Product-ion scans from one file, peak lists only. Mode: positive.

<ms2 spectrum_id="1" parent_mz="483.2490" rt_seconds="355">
<Mz>202.051 215.071 244.098 258.114 321.114 387.161 390.172 430.205 448.215 449.218 465.242 466.226 467.229 483.252</Mz>
<intensity>21 24 21 66 27 32 36 25 85 25 65 100 37 71</intensity>
</ms2>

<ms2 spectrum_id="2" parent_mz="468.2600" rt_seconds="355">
<Mz>198.093 243.117 259.144 264.140 265.143 308.166 309.170 325.193 326.196 354.189 381.184 382.185 450.248 468.260</Mz>
<intensity>17 22 16 31 27 24 35 52 62 24 31 53 23 100</intensity>
</ms2>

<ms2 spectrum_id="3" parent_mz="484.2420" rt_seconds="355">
<Mz>448.215 449.217 466.226 467.229 484.243</Mz>
<intensity>2 1 8 3 100</intensity>
</ms2>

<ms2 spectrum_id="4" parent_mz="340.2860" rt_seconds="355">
<Mz>126.093 262.255 280.267 281.270 322.278 340.289</Mz>
<intensity>2 3 80 19 2 100</intensity>
</ms2>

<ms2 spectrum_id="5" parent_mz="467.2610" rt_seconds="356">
<Mz>205.100 243.115 259.147 264.141 285.125 308.168 309.168 325.195 326.197 353.189 381.185 382.188 449.248 467.259</Mz>
<intensity>15 14 17 33 14 46 13 93 22 27 59 17 24 100</intensity>
</ms2>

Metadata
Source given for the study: Fungus from Brazilian amazon
Mass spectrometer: Xevo G2-S QTof
Study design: Metabolomic profiling of fungal isolates from the Brazilian Amazon. Each run is a different isolate extract, with no designed comparison between conditions.
Setting: Brazilian Amazon
Method: Xevo G2-S QTof
Study: Metabolomic of Fungus from Brazilian amazon
